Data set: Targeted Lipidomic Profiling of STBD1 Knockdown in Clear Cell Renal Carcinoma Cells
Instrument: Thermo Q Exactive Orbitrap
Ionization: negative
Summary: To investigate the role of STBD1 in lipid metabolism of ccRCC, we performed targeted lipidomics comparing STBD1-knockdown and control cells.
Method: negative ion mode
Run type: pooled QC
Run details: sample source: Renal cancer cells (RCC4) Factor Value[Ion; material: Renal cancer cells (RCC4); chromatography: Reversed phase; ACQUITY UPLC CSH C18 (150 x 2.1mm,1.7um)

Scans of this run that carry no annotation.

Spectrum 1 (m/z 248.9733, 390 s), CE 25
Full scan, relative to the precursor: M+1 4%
[
(112.9844 1)
(248.9731 100)
]

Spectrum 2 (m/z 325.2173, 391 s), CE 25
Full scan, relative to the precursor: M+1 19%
[
(96.9309 8)
(97.4804 11)
(112.2383 9)
(118.7475 9)
(168.5289 11)
(182.5027 9)
(225.6541 10)
(298.5556 11)
(325.2179 100)
]

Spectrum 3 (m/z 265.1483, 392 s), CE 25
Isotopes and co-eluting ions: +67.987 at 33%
[
(96.9583 7)
(97.4755 7)
(186.2610 6)
(191.6145 6)
(249.9609 5)
(265.1484 100)
]

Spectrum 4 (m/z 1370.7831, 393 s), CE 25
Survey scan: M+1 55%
[
(110.0274 70)
(111.8883 71)
(112.9847 63)
(142.0430 71)
(184.0349 64)
(273.9045 60)
(425.9343 100)
(463.4807 70)
]

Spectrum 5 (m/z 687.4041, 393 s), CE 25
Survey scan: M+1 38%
[
(125.1501 85)
(128.9917 80)
(140.9913 71)
(147.8902 76)
(257.0282 96)
(269.7459 85)
(285.1512 85)
(536.7883 100)
]

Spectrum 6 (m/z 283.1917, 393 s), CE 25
[
(81.9329 29)
(283.1922 100)
]

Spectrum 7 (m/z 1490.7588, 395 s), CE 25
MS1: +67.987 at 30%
[
(87.0068 56)
(290.0871 100)
(356.8799 47)
(1013.1033 56)
(1149.6802 55)
]

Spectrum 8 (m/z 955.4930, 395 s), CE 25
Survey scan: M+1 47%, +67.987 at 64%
[
(79.0063 11)
(92.9261 9)
(134.9020 9)
(141.1099 10)
(281.2490 100)
(283.2427 17)
(311.2794 8)
(327.2330 62)
(580.8514 29)
(819.5221 48)
(940.7125 10)
]

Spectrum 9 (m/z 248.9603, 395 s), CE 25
[
(112.9844 100)
]

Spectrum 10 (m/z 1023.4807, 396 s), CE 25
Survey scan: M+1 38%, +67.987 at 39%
[
(115.8870 15)
(117.1404 17)
(154.0732 14)
(281.2491 100)
(283.2436 29)
(327.2354 47)
(380.0989 21)
(456.8908 17)
(609.7105 18)
(630.3545 18)
(819.5180 64)
]

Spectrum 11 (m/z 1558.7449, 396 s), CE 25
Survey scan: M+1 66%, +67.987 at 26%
[
(88.5353 59)
(97.4791 100)
(124.1170 65)
(151.5970 53)
(154.7214 62)
(211.3311 53)
(473.4810 60)
(824.8281 71)
(1404.1659 67)
(1451.9645 63)
(1508.8506 73)
(1541.1970 67)
]

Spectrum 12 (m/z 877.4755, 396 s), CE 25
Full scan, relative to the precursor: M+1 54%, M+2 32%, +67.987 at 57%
[
(85.8822 18)
(119.9757 22)
(281.2507 100)
(327.2327 38)
(627.8985 21)
(760.2094 23)
(819.5189 47)
]

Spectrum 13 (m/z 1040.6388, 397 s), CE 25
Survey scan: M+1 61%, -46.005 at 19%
[
(79.9858 61)
(81.9487 67)
(122.8689 73)
(254.8512 61)
(486.4396 70)
(530.3528 74)
(729.8628 79)
(785.8828 84)
(994.6289 100)
(1011.3221 76)
]

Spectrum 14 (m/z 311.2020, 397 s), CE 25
[
(146.9608 14)
(149.0963 9)
(174.9555 100)
(301.0180 6)
(311.1992 86)
]

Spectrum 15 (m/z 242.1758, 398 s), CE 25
[
(92.0430 10)
(119.0044 9)
(132.8364 10)
(146.9603 24)
(174.9555 100)
(225.1501 11)
(242.1752 65)
]

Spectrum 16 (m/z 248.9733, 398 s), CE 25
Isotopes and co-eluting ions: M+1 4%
[
(112.9844 2)
(248.9732 100)
]

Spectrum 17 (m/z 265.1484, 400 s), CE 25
[
(95.9504 7)
(96.9585 8)
(112.9851 7)
(184.0113 7)
(219.8453 14)
(265.1477 100)
]

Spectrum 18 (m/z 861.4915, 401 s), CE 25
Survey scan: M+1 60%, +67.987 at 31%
[
(163.8692 30)
(255.2328 100)
(327.2331 44)
(458.3866 37)
(752.2357 51)
(793.5009 91)
]

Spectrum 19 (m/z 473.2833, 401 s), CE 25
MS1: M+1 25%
[
(99.0749 67)
(181.8167 78)
(215.9509 69)
(230.0358 100)
(241.8258 80)
(242.9673 68)
(373.2402 68)
(381.2319 70)
(442.7401 85)
(462.4916 82)
]

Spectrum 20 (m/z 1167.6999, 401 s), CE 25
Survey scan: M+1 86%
[
(146.9073 30)
(179.8863 30)
(183.2002 30)
(306.0823 100)
(320.3336 31)
(321.7778 28)
(363.9912 32)
(565.4178 34)
(707.0812 35)
(1167.6874 36)
]

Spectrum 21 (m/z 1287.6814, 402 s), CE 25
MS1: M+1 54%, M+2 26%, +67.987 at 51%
[
(87.0066 33)
(210.0383 12)
(244.9758 11)
(290.0888 100)
(312.0704 48)
(1151.7021 75)
(1173.6819 29)
]

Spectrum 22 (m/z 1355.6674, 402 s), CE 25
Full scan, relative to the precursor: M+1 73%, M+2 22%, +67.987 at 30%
[
(87.0069 43)
(290.0891 100)
(312.0706 59)
(314.3221 32)
(403.6984 31)
(475.4708 35)
(588.4948 36)
(720.6389 39)
(892.8397 44)
]

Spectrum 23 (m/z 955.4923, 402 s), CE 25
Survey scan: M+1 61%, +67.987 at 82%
[
(152.8804 12)
(230.1502 14)
(281.2491 100)
(283.2426 25)
(327.2319 59)
(507.7495 13)
(619.8049 12)
(648.6031 11)
(684.5938 12)
(691.3556 12)
(701.5709 11)
(819.5129 67)
]

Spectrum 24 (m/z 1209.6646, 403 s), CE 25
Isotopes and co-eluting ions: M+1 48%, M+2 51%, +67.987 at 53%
[
(89.8635 25)
(92.1301 23)
(140.9734 29)
(290.0885 100)
(413.4411 33)
(434.8089 29)
(723.9843 35)
(1151.6941 68)
]

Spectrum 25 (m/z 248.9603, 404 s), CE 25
[
(112.9844 100)
]

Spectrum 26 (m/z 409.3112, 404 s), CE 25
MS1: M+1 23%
[
(193.8251 8)
(196.7428 7)
(409.3115 100)
]

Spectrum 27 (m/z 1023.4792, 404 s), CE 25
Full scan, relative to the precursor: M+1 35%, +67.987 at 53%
[
(281.2490 60)
(327.2333 73)
(396.2465 33)
(580.8512 100)
(819.5198 82)
(921.0625 40)
(921.2388 36)
]

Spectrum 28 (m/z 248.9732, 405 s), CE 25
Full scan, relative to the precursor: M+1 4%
[
(112.9843 1)
(248.9731 100)
]

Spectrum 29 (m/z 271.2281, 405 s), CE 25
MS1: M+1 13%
[
(83.0129 16)
(128.9412 15)
(158.9778 14)
(230.7909 15)
(271.2261 100)
]

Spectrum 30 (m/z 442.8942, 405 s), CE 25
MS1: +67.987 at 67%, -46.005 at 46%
[
(84.3583 23)
(97.4757 25)
(97.4804 29)
(102.9552 100)
(163.2653 23)
(173.5730 22)
(229.5526 24)
(238.9317 33)
(296.4438 23)
(434.5885 23)
(436.7859 23)
]

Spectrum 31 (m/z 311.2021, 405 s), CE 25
[
(109.1074 6)
(142.1886 7)
(146.9605 8)
(149.0962 14)
(150.1003 7)
(174.9552 100)
(176.0949 7)
(283.0435 7)
(311.1984 88)
]

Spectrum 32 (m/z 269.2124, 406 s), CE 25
[
(147.1798 8)
(269.2123 100)
]

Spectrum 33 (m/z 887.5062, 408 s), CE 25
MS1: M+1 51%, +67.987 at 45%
[
(152.9950 16)
(230.0861 8)
(281.2487 100)
(283.2427 29)
(327.2324 56)
(819.5161 89)
]

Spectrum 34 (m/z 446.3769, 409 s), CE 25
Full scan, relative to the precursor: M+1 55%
[
(174.9551 46)
(210.9764 9)
(242.9427 18)
(381.2300 9)
(446.3774 100)
]

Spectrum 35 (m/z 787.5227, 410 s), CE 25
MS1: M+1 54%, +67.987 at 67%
[
(81.5442 4)
(89.1426 4)
(97.4774 24)
(112.9844 100)
(271.3799 4)
(591.3338 5)
(659.5129 18)
]

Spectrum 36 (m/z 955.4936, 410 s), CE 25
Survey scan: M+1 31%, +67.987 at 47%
[
(76.9574 30)
(95.9914 27)
(104.0181 23)
(105.9697 25)
(162.9286 32)
(227.0389 27)
(274.8648 24)
(281.2490 100)
(302.2762 28)
(327.2339 67)
(407.9508 27)
(446.0659 23)
(458.1265 29)
(490.2432 26)
(775.3298 33)
(819.5187 84)
]

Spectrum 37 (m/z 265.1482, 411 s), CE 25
[
(118.1202 9)
(166.9317 9)
(198.2347 9)
(219.8450 13)
(265.1479 100)
]

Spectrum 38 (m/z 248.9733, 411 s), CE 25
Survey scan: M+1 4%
[
(112.9843 2)
(248.9732 100)
]

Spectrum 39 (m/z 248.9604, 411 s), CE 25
[
(112.9844 100)
]

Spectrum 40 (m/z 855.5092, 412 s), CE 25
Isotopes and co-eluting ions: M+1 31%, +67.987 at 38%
[
(112.9844 100)
(298.1250 8)
(369.2218 7)
(432.2719 8)
(481.1714 7)
(555.4513 8)
(700.0706 7)
(749.5872 7)
]

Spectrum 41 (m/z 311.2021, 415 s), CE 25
[
(115.0521 6)
(117.9280 7)
(127.8704 7)
(146.9602 11)
(149.0963 13)
(174.9554 96)
(183.1196 7)
(197.9021 7)
(267.2379 9)
(311.1993 100)
]

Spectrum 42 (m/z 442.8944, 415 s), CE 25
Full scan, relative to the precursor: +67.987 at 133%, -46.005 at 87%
[
(102.9554 100)
(112.9842 27)
(210.8308 20)
(224.7442 20)
(238.9319 29)
(316.8179 23)
(390.4383 21)
]

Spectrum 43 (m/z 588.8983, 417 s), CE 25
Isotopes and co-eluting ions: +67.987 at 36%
[
(97.4796 100)
(112.9842 79)
(220.6473 20)
(221.9539 19)
(243.3914 18)
(248.9604 78)
]

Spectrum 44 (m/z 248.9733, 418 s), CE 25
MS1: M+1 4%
[
(112.9843 2)
(248.9732 100)
]

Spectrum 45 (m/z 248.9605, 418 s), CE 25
[
(112.9845 100)
]

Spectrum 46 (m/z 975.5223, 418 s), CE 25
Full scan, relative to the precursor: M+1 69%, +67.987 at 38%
[
(80.0172 26)
(225.2843 29)
(242.1397 28)
(259.9937 27)
(264.1423 26)
(281.2481 43)
(365.1995 33)
(370.6774 34)
(432.1161 34)
(462.2350 30)
(617.2499 32)
(644.2037 36)
(907.5276 100)
]

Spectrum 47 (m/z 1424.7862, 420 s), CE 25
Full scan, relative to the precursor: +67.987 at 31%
[
(87.0068 77)
(211.2120 51)
(222.9785 55)
(290.0883 100)
(541.4208 58)
(756.2186 59)
(953.3177 55)
]

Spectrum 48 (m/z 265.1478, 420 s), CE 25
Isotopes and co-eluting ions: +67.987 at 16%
[
(75.7892 10)
(97.4741 19)
(97.4808 29)
(109.6213 9)
(159.3606 10)
(219.8458 17)
(265.1478 100)
]

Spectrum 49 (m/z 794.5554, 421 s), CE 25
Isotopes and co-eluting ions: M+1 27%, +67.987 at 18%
[
(154.1917 21)
(271.2285 100)
(580.7886 42)
(580.8797 42)
]

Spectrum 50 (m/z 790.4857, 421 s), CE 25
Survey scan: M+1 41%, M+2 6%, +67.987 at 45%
[
(112.9844 100)
(223.2490 4)
(227.2021 4)
(330.2687 4)
(374.2553 5)
(376.7097 4)
]

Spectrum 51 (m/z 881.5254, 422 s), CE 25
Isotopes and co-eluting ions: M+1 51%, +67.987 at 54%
[
(112.9844 100)
(180.9726 5)
(182.0773 4)
(230.2320 4)
(281.2477 6)
(535.2968 4)
(553.8812 4)
(685.5335 7)
(813.5500 4)
]

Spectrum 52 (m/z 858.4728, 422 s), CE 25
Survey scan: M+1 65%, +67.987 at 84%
[
(112.9843 100)
(133.9660 6)
(204.9336 8)
(548.7579 6)
]

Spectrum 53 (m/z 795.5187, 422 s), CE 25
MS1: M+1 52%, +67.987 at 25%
[
(129.9285 28)
(160.9000 33)
(217.7496 30)
(255.2335 83)
(281.2484 88)
(303.2326 100)
(329.2493 51)
(386.0979 34)
(795.5116 73)
]

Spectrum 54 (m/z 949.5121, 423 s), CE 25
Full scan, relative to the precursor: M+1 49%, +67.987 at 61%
[
(112.9844 100)
(402.0149 6)
(441.4185 6)
(697.7777 7)
]

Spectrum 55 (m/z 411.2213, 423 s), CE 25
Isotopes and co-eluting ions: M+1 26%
[
(97.9594 8)
(115.9192 9)
(116.9270 32)
(411.2212 100)
]

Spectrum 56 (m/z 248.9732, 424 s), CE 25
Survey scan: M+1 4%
[
(112.9843 2)
(248.9732 100)
]

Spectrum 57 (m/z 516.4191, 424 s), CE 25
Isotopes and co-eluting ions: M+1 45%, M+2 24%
[
(87.8820 20)
(97.4805 100)
(123.4180 24)
(153.3115 24)
(182.8022 22)
(314.6339 21)
]

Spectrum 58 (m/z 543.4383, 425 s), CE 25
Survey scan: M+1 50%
[
(124.9630 78)
(126.9351 78)
(326.1190 98)
(387.7455 100)
(504.1099 79)
(525.3450 93)
]

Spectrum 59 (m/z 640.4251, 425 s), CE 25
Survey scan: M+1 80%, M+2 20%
[
(100.9323 58)
(115.9194 100)
(145.0216 33)
(158.9742 70)
(229.8465 39)
(399.7711 41)
]

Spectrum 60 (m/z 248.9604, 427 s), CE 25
[
(112.9843 100)
]
